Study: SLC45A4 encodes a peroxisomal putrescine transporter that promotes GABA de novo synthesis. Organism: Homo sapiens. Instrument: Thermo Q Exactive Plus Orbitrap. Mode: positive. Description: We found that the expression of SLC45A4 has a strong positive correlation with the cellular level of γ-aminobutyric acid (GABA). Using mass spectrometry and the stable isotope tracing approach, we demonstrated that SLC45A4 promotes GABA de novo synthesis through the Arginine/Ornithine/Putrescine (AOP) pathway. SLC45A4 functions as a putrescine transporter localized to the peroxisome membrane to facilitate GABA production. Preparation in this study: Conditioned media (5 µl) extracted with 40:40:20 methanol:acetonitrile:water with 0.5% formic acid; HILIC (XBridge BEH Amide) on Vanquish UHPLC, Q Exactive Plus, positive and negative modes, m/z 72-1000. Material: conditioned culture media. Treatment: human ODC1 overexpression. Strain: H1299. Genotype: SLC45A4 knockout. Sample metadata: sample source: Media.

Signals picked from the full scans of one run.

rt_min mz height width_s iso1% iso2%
1.51 116.071 7.4e4 31 - -
1.51 111.067 5.4e4 29 - -
1.52 75.045 1.1e5 21 - -
1.52 113.071 7.0e4 36 - -
1.52 116.107 6.1e4 31 - -
1.53 100.051 6.6e4 36 - -
1.53 141.066 4.6e4 12 - -
1.54 144.102 8.6e4 26 - -
1.54 197.122 4.7e4 23 - -
1.55 115.062 6.5e4 37 - -
1.55 240.152 6.4e4 23 - -
1.56 162.907 1.8e5 22 - -
1.56 472.276 4.8e4 22 - -
1.58 241.148 4.8e4 3 - -
1.59 203.934 8.1e4 20 - -
1.59 202.144 4.6e4 27 - -
1.60 138.055 4.8e4 27 - -
1.60 253.045 4.7e4 23 - -
1.63 75.101 5.1e4 27 - -
1.64 74.061 7.3e4 35 - -
1.65 392.288 4.6e4 22 - -
1.66 342.239 5.0e4 20 - -
1.68 612.940 2.1e5 4 34 -
1.68 550.915 2.1e5 6 - -
1.68 573.912 2.0e5 2 48 -
1.68 586.964 2.0e5 2 - -
1.68 593.938 1.7e5 2 - -
1.68 591.888 1.1e5 2 - -
1.68 668.823 1.1e5 2 - -
1.68 512.896 1.1e5 2 - -
1.68 617.887 1.0e5 5 - -
1.68 577.873 9.0e4 3 - -
1.68 685.849 8.5e4 7 - -
1.68 495.868 8.4e4 6 - -
1.68 583.933 8.3e4 2 - -
1.68 612.960 8.0e4 6 - -
1.68 509.884 7.8e4 7 - -
1.68 586.933 7.5e4 5 - -
1.68 657.944 7.4e4 3 - -
1.68 587.928 6.9e4 6 - -
